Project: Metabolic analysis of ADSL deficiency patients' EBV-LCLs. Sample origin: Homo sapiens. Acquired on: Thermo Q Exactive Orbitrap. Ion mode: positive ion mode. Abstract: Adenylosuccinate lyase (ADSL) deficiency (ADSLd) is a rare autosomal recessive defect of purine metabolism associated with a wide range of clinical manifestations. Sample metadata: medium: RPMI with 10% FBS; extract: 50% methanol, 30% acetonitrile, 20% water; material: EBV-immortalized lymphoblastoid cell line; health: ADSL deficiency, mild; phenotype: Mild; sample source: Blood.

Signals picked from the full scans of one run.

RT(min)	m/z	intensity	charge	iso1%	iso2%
14.28	260.197	9.2e4	-	-	-
14.30	217.950	1.5e5	-	-	-
14.30	830.587	1.3e5	-	-	-
14.30	830.754	1.2e5	-	-	-
14.30	158.165	9.6e4	-	-	-
14.30	340.884	7.9e4	-	-	-
14.32	243.158	3.7e5	2	23	-
14.32	712.505	1.0e5	-	-	-
14.38	98.984	3.7e5	-	-	-
14.41	100.039	1.2e5	-	-	-
14.45	115.087	3.3e5	-	-	-
14.45	74.060	1.3e5	-	-	-
14.45	123.092	8.3e4	-	-	-
14.47	455.081	2.1e5	-	-	-
14.54	212.105	1.8e5	-	-	-
14.56	240.159	8.4e4	-	-	-
14.56	483.992	8.1e4	-	-	-
14.60	186.124	1.9e5	-	-	-
14.60	189.179	1.9e5	-	-	-
14.60	202.107	1.8e5	-	-	-
14.60	168.123	1.3e5	-	-	-
14.60	154.044	8.9e4	-	-	-
14.62	139.050	1.8e5	-	-	-
14.62	239.932	1.7e5	-	-	-
14.62	183.110	1.2e5	-	-	-
14.62	184.133	7.9e4	-	-	-
14.64	189.135	2.0e5	-	-	-
14.66	211.133	7.9e4	-	-	-
14.73	98.984	3.7e5	-	-	-
14.75	175.144	4.9e5	-	-	-
14.75	255.098	2.2e5	-	-	-
14.75	217.118	1.1e5	-	-	-
14.75	151.112	8.4e4	-	-	-
14.79	158.118	1.3e5	-	-	-
14.85	322.077	4.2e5	1	12	-
14.85	348.990	8.9e4	-	-	-
14.88	344.059	9.0e4	-	-	-
14.90	186.912	2.3e5	-	-	-
14.92	244.079	9.4e4	-	-	-
14.94	269.111	9.8e4	-	-	-
14.96	168.065	8.7e4	-	-	-
14.96	210.113	7.9e4	-	-	-
14.98	252.159	9.4e4	-	-	-
15.00	216.632	1.1e5	-	-	-
15.00	830.921	8.1e4	-	-	-
15.02	231.134	9.0e4	-	-	-
15.02	280.164	8.5e4	-	-	-
15.07	237.170	8.2e4	-	-	-
15.11	158.173	1.6e5	-	-	-
15.11	238.898	1.6e5	-	-	-
15.11	242.158	8.8e4	-	-	-
15.15	405.200	2.4e5	-	-	-
15.15	210.170	1.1e5	-	-	-
15.15	262.144	7.9e4	-	-	-
15.19	98.984	4.5e5	-	-	-
15.19	178.107	8.4e4	-	-	-
15.19	335.158	7.9e4	-	-	-
15.21	212.065	1.1e5	-	-	-
15.21	710.649	8.8e4	-	-	-
15.28	202.180	2.0e5	-	-	-
15.28	226.068	1.6e5	-	-	-
15.30	329.013	1.3e5	-	-	-
15.30	235.154	8.6e4	-	-	-
15.34	140.071	9.9e4	-	-	-
15.36	130.086	6.9e5	-	-	-
15.36	358.200	1.2e5	-	-	-
15.38	205.118	8.7e4	-	-	-
15.41	250.051	6.5e5	-	-	-
15.41	98.984	4.3e5	-	-	-
15.47	212.063	8.9e4	-	-	-
15.49	204.922	1.6e5	-	-	-
15.51	621.069	8.8e4	-	-	-
15.68	276.196	3.0e5	-	-	-
15.68	98.060	8.7e4	-	-	-
15.70	160.181	2.1e5	-	-	-
15.70	173.092	2.0e5	-	-	-
15.70	252.164	1.9e5	-	-	-
15.70	348.029	1.5e5	-	-	-
15.70	621.694	1.1e5	-	-	-
15.70	188.128	1.0e5	-	-	-
15.70	168.066	8.4e4	-	-	-
15.72	175.110	5.4e5	-	-	-
15.72	177.055	1.5e5	-	-	-
15.72	197.117	1.3e5	-	-	-
15.72	140.071	1.1e5	-	-	-
15.72	113.071	1.0e5	-	-	-
15.72	182.118	7.9e4	-	-	-
15.74	828.423	2.5e5	-	-	-
15.74	155.082	1.1e5	-	-	-
15.74	223.133	8.2e4	-	-	-
15.76	130.098	5.8e5	-	-	-
15.76	828.089	3.8e5	-	-	-
15.76	175.107	3.2e5	-	-	-
15.76	175.142	2.8e5	-	-	-
15.76	445.165	9.9e4	-	-	-
15.76	292.198	8.5e4	-	-	-
15.79	88.076	8.1e5	-	-	-
15.79	112.087	2.4e5	-	-	-
15.79	127.098	2.2e5	-	-	-
15.79	212.106	2.0e5	-	-	-
